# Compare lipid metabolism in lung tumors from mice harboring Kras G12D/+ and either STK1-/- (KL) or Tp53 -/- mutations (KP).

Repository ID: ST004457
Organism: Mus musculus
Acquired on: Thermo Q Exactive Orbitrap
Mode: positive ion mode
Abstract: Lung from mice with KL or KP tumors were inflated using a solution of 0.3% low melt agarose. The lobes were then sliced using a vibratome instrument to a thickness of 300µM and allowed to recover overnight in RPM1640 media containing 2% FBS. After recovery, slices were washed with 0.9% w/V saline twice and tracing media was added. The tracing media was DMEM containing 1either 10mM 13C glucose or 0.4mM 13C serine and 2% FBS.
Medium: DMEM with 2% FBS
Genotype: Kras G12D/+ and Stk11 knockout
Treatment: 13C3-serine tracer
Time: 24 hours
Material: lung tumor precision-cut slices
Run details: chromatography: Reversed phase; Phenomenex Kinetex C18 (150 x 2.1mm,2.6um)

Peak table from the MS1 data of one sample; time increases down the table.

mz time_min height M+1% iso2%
1312.855 12.41 1.1e6 - -
910.631 12.41 8.5e5 89 -
1541.076 12.41 7.2e5 - -
762.543 12.42 6.3e6 55 -
832.582 12.42 4.5e6 61 -
1580.198 12.42 2.0e6 - -
1492.074 12.42 1.8e6 91 -
1593.166 12.42 1.2e6 - -
823.602 12.42 7.7e5 - -
1559.181 12.43 5.5e6 37 14
1560.097 12.43 4.6e6 96 68
1558.176 12.43 3.1e6 - -
860.615 12.43 2.5e6 57 -
780.589 12.43 2.0e6 77 -
1521.107 12.43 1.2e6 51 -
1354.893 12.43 8.5e5 105 -
1502.113 12.44 4.3e6 91 44
1534.178 12.44 3.1e6 104 45
1494.087 12.44 2.6e6 87 66
1516.129 12.44 2.4e6 77 -
791.538 12.44 1.6e6 - -
806.606 12.44 1.5e6 - -
1311.852 12.44 1.4e6 - -
1466.152 12.45 4.7e6 91 -
1553.173 12.45 3.3e6 - -
790.612 12.45 2.4e6 - -
1445.113 12.45 1.2e6 - -
606.509 12.45 3.8e6 46 -
1442.096 12.45 1.0e6 121 -
627.518 12.45 9.6e5 - -
1497.104 12.45 8.1e5 - -
627.534 12.46 6.5e6 47 10
1512.095 12.46 4.7e6 125 78
1488.173 12.46 1.1e6 90 -
627.504 12.46 8.4e5 - -
870.657 12.46 6.2e5 - -
1450.121 12.47 1.5e6 91 -
1424.104 12.47 1.3e6 71 -
1525.137 12.47 9.6e5 - -
995.788 12.47 6.3e5 - -
740.557 12.48 6.3e6 54 -
1462.120 12.48 6.2e6 78 68
1337.867 12.48 4.1e6 80 40
790.535 12.48 3.8e6 - -
797.634 12.48 1.3e6 - -
1476.137 12.48 1.2e6 - -
589.482 12.48 1.1e6 - -
1444.071 12.49 3.1e6 86 49
1394.094 12.49 2.6e6 76 -
1527.221 12.49 1.4e6 - -
509.456 12.49 1.2e6 - -
1446.124 12.49 1.1e6 - -
1479.118 12.49 6.7e5 - -
756.532 12.49 6.5e5 - -
795.628 12.50 6.7e6 - -
728.559 12.50 4.2e6 58 24
1468.167 12.50 2.2e6 64 -
886.632 12.50 1.4e6 69 -
1420.072 12.50 1.4e6 61 -
565.482 12.50 1.1e6 - -
603.534 12.51 2.5e6 43 -
766.538 12.51 2.2e6 - -
1529.232 12.51 1.6e6 62 -
818.569 12.51 1.5e6 - -
714.545 12.51 1.3e6 - -
742.618 12.51 1.1e6 - -
772.641 12.51 7.8e5 - -
1444.111 12.52 1.5e6 - -
535.508 12.52 1.3e6 - -
1410.089 12.52 1.0e6 86 -
796.631 12.52 3.9e6 - -
537.535 12.52 2.3e6 - -
783.608 12.52 1.3e6 - -
844.584 12.52 1.1e6 - -
639.498 12.52 8.3e5 - -
698.510 12.52 8.3e5 - -
1456.158 12.53 6.1e6 - -
1465.137 12.53 3.3e6 - -
1396.110 12.53 2.8e6 68 45
1512.136 12.53 2.2e6 78 -
1444.184 12.53 1.8e6 - -
771.636 12.53 1.4e6 - -
778.563 12.53 1.1e6 - -
762.527 12.53 7.5e5 - -
1445.115 12.54 1.2e6 - -
858.599 12.54 5.9e5 - -
1532.194 12.55 4.8e6 64 -
829.677 12.55 3.8e6 67 15
782.605 12.55 2.8e6 - -
1554.188 12.55 2.8e6 92 -
814.661 12.55 2.6e6 - -
1470.174 12.55 7.8e5 - -
758.545 12.55 6.7e5 - -
1481.170 12.56 6.4e6 - -
1499.214 12.56 5.2e6 70 -
1556.198 12.56 5.1e6 86 -
724.601 12.56 2.7e6 22 -
1457.163 12.56 2.7e6 45 -
1494.184 12.56 2.4e6 69 27
971.722 12.56 1.9e6 - -
1497.198 12.56 1.7e6 93 -
758.605 12.56 1.3e6 - -
1502.154 12.56 1.3e6 71 -
1426.119 12.56 9.0e5 86 -
1399.125 12.56 6.8e5 - -
784.612 12.56 5.7e5 - -
1462.160 12.57 1.8e6 82 -
1447.129 12.57 1.1e6 - -
538.539 12.57 7.3e5 - -
764.559 12.58 2.5e6 58 -
778.625 12.58 2.3e6 - -
822.626 12.58 1.3e6 - -
1549.230 12.58 1.1e6 77 57
1485.106 12.58 8.3e5 - -
653.550 12.58 8.0e5 - -
1426.062 12.58 7.6e5 125 -
820.621 12.59 6.3e6 - -
1422.126 12.59 4.2e6 93 46
778.575 12.59 2.9e6 - -
970.718 12.59 2.7e6 - -
1501.220 12.59 2.0e6 - -
1420.111 12.59 1.6e6 84 -
684.203 12.59 1.2e6 71 -
1513.186 12.59 1.1e6 - -
826.677 12.59 1.0e6 - -
788.543 12.59 7.6e5 - -
598.490 12.59 6.8e5 - -
731.604 12.59 5.7e5 - -
731.691 12.59 2.3e6 - -
787.658 12.59 1.9e6 35 -
1436.103 12.59 1.7e6 116 -
1470.087 12.59 1.6e6 94 66
1521.107 12.59 1.0e6 - -
1580.199 12.59 7.4e5 - -
828.640 12.59 6.9e5 - -
1523.213 12.59 5.5e5 - -
1464.173 12.60 5.7e6 75 -
1514.192 12.60 1.9e6 103 -
1468.127 12.60 1.7e6 - -
1526.153 12.60 1.3e6 - -
802.574 12.60 1.3e6 66 -
739.591 12.60 1.2e6 - -
1497.106 12.60 1.2e6 - -
717.526 12.60 9.1e5 - -
716.595 12.60 8.8e5 - -
704.522 12.60 8.3e5 - -
780.552 12.60 7.3e5 - -
1447.091 12.60 7.1e5 - -
1404.079 12.61 3.2e6 100 49
1472.141 12.61 2.6e6 85 47
615.498 12.61 2.6e6 48 -
661.612 12.61 1.7e6 61 -
1428.077 12.61 1.2e6 81 54
1379.068 12.61 6.2e5 - -
797.652 12.62 6.2e6 49 15
575.540 12.62 4.0e6 33 -
561.524 12.62 2.8e6 45 -
535.472 12.62 2.0e6 38 -
597.488 12.62 1.5e6 - -
1563.155 12.62 1.1e6 - -
732.694 12.62 1.0e6 - -
840.574 12.62 9.2e5 - -
728.547 12.62 7.5e5 - -
748.640 12.62 7.3e5 - -
612.543 12.62 7.2e5 - -
765.524 12.62 7.0e5 - -
693.526 12.62 5.9e5 - -
1466.186 12.63 6.7e6 76 32
1454.095 12.63 5.6e6 93 59
755.566 12.63 5.0e6 - -
540.503 12.63 4.6e6 42 -
774.541 12.63 3.8e6 58 -
1504.113 12.63 3.3e6 75 -
767.686 12.63 2.5e6 - -
1490.188 12.63 1.4e6 80 -
1522.115 12.63 1.3e6 - -
1313.866 12.63 1.3e6 75 57
1438.113 12.63 1.2e6 - -
769.692 12.63 9.3e5 44 -
1498.111 12.63 7.6e5 - -
1476.079 12.63 6.9e5 87 -
850.653 12.63 6.5e5 - -
816.588 12.63 6.5e5 - -
687.628 12.63 6.1e5 - -
843.583 12.63 5.9e5 - -
1553.171 12.63 5.5e5 - -
570.509 12.64 1.8e6 - -
1448.142 12.64 1.6e6 87 61
1471.132 12.64 1.4e6 - -
815.553 12.64 1.0e6 - -
764.675 12.64 9.8e5 75 -
1192.813 12.64 9.4e5 - -
1175.813 12.64 8.1e5 - -
689.513 12.65 1.3e6 - -
1540.205 12.65 1.2e6 82 -
1407.095 12.65 9.2e5 72 -
1473.106 12.65 7.3e5 - -
521.512 12.65 6.4e5 - -
842.707 12.65 5.6e5 - -
1492.204 12.65 2.8e6 114 -
591.498 12.65 2.6e6 43 -
990.745 12.65 1.1e6 62 -
1564.165 12.65 1.0e6 102 -
577.519 12.65 7.1e5 - -
848.615 12.66 3.4e6 69 -
1478.094 12.66 2.4e6 60 -
1499.161 12.66 2.1e6 64 42
768.688 12.66 1.6e6 - -
1516.204 12.66 1.4e6 - -
1523.119 12.66 9.0e5 68 -
1325.901 12.66 7.6e5 86 -
1562.151 12.66 7.2e5 - -
862.631 12.67 5.4e6 65 -
733.593 12.67 3.7e6 - -
756.634 12.67 2.9e6 57 26
1528.111 12.67 2.1e6 85 -
563.540 12.67 1.3e6 - -
1458.119 12.67 1.2e6 - -
607.390 12.67 1.1e6 - -
723.511 12.67 8.7e5 - -
897.771 12.67 8.7e5 - -
839.553 12.67 7.3e5 - -
1342.927 12.68 4.9e6 112 38
1542.220 12.68 2.4e6 60 37
798.540 12.68 2.2e6 43 -
510.524 12.68 1.6e6 34 -
846.637 12.68 9.6e5 - -
1588.166 12.68 9.3e5 81 -
1608.229 12.68 9.0e5 - -
691.546 12.68 8.3e5 - -
608.394 12.68 8.0e5 - -
613.480 12.68 7.1e5 - -
1474.114 12.68 6.9e5 - -
1108.771 12.69 2.0e6 57 -
685.435 12.69 1.6e6 - -
1517.211 12.69 1.1e6 - -
750.618 12.69 8.4e5 - -
1561.224 12.69 7.5e5 - -
1567.184 12.69 7.0e5 - -
835.668 12.70 2.9e6 69 -
1530.123 12.70 1.7e6 - -
1546.117 12.70 1.3e6 79 42
1340.887 12.70 1.0e6 58 -
771.983 12.70 1.0e6 - -
644.524 12.70 8.5e5 - -
524.540 12.71 4.0e6 52 -
861.804 12.71 1.7e6 59 -
813.770 12.71 1.4e6 57 -
1552.110 12.71 1.2e6 89 66
1542.962 12.71 1.0e6 91 53
936.750 12.71 9.7e5 - -
613.555 12.71 7.9e5 - -
781.619 12.71 7.7e5 - -
1545.109 12.71 7.1e5 - -
1485.193 12.71 6.7e5 - -
1464.135 12.72 1.3e6 88 -
1518.172 12.72 1.2e6 - -
647.503 12.72 9.8e5 59 -
1521.166 12.72 7.0e5 - -
735.608 12.72 5.2e6 28 -
1558.213 12.72 4.7e6 77 48
665.513 12.72 2.5e6 49 -
796.577 12.72 2.1e6 - -
1549.195 12.72 1.4e6 - -
1581.203 12.72 8.4e5 - -
1598.209 12.72 7.9e5 - -
1508.198 12.73 7.0e6 86 45
1496.161 12.73 6.9e6 84 44
824.615 12.73 5.9e6 54 -
1482.182 12.73 5.4e6 88 33
1538.151 12.73 3.9e6 98 92
1574.209 12.73 3.5e6 93 49
1134.787 12.73 2.3e6 70 38
1582.215 12.73 1.5e6 97 -
1547.247 12.73 1.4e6 - -
1521.230 12.73 9.5e5 80 -
864.815 12.73 6.1e5 - -
837.674 12.73 5.7e5 - -
1517.166 12.74 3.1e6 - -
1572.191 12.74 1.6e6 85 -
1725.464 12.74 5.8e5 - -
1533.162 12.74 5.5e5 - -
780.580 12.75 4.6e6 22 -
788.662 12.75 2.8e6 - -
1548.187 12.75 1.4e6 - -
801.559 12.75 9.9e5 - -
1520.162 12.75 9.6e5 - -
822.657 12.75 9.2e5 - -
1535.218 12.75 8.2e5 - -
1599.211 12.75 6.8e5 - -
1563.215 12.75 6.6e5 - -
742.536 12.75 6.0e5 - -
802.574 12.76 2.2e6 58 -
1531.130 12.76 1.6e6 - -
611.539 12.76 1.3e6 49 -
1548.250 12.76 1.2e6 63 -
1536.134 12.76 7.0e5 - -
555.477 12.77 3.0e6 42 -
730.563 12.77 1.8e6 - -
704.523 12.77 1.2e6 - -
551.503 12.77 7.5e5 - -
1537.201 12.77 6.4e5 - -
1473.148 12.77 6.2e5 - -
800.615 12.78 6.9e6 49 -
1504.109 12.78 4.0e6 87 62
1600.225 12.78 2.5e6 - -
1534.212 12.78 1.5e6 - -
620.524 12.78 1.0e6 - -
793.702 12.78 7.4e5 - -
876.668 12.78 6.2e5 - -
851.770 12.79 6.7e6 - -
812.543 12.79 2.0e6 - -
800.556 12.79 1.7e6 - -
857.791 12.79 1.4e6 - -
1537.139 12.79 7.8e5 - -
808.739 12.79 7.1e5 - -
927.793 12.79 6.5e5 - -
618.566 12.79 1.6e6 - -
855.784 12.79 1.1e6 - -
856.787 12.79 1.1e6 - -
791.613 12.79 1.0e6 - -
1098.984 12.79 8.5e5 - -
1492.161 12.79 7.5e5 - -
623.522 12.79 6.8e5 - -
696.650 12.79 6.7e5 - -
570.508 12.79 6.4e5 - -
937.827 12.79 5.6e5 - -
641.513 12.80 3.8e6 42 -
1103.940 12.80 3.0e6 76 28
596.524 12.80 2.1e6 46 -
583.529 12.80 2.1e6 43 -
1601.228 12.80 1.6e6 71 -
623.503 12.80 1.5e6 59 -
687.628 12.80 1.2e6 50 -
716.595 12.80 9.5e5 - -
782.598 12.80 7.4e5 - -
775.630 12.80 6.4e5 - -
599.610 12.81 7.2e6 50 12
619.569 12.81 1.3e6 - -
889.650 12.81 8.4e5 - -
1532.140 12.81 8.4e5 - -
663.495 12.81 8.1e5 38 -
851.710 12.81 7.4e5 - -
780.553 12.81 6.9e5 - -
580.593 12.81 6.7e5 - -
601.540 12.81 6.4e5 - -
598.604 12.81 5.9e5 - -
783.653 12.81 5.9e5 - -
579.438 12.82 2.1e6 49 -
852.774 12.82 1.9e6 63 41
859.797 12.82 1.7e6 81 -
863.810 12.82 1.2e6 - -
858.794 12.82 1.2e6 - -
854.719 12.82 1.2e6 49 -
811.748 12.82 1.1e6 61 -
925.725 12.82 1.0e6 - -
928.735 12.82 9.3e5 - -
1508.158 12.82 9.1e5 - -
562.491 12.82 8.2e5 - -
1720.465 12.82 7.7e5 - -
815.553 12.82 5.9e5 - -
807.634 12.83 1.7e6 41 -
561.487 12.83 1.3e6 - -
847.640 12.83 1.0e6 - -
851.634 12.83 6.6e5 - -
837.547 12.83 6.3e5 - -
617.513 12.84 5.2e6 44 -
1498.120 12.84 1.3e6 98 -
639.495 12.84 9.3e5 - -
613.555 12.84 8.6e5 - -
702.321 12.84 8.3e5 - -
782.650 12.84 8.1e5 - -
1726.463 12.84 5.9e5 - -
826.572 12.85 9.6e5 - -
935.821 12.85 8.7e5 - -
846.637 12.85 7.5e5 - -
1566.181 12.85 7.3e5 105 -
1550.209 12.86 6.7e6 91 50
734.604 12.86 5.9e6 - -
1584.233 12.86 2.0e6 83 -
1542.181 12.86 2.0e6 71 40
1509.164 12.86 1.4e6 39 -
1524.135 12.86 1.1e6 69 48
550.555 12.86 5.7e5 - -
1523.181 12.86 2.6e6 - -
1492.130 12.86 2.2e6 94 71
1561.235 12.86 1.1e6 - -
819.569 12.86 7.9e5 - -
730.575 12.87 5.1e6 45 -
605.550 12.87 4.0e6 37 -
1534.176 12.87 2.7e6 106 69
592.566 12.87 1.2e6 - -
933.813 12.87 6.7e5 - -
656.569 12.87 5.7e5 - -
769.621 12.88 6.0e6 - -
1626.241 12.88 3.3e6 108 53
1543.146 12.88 9.0e5 89 -
771.627 12.88 8.0e5 - -
758.606 12.88 7.8e5 - -
760.656 12.88 5.8e5 - -
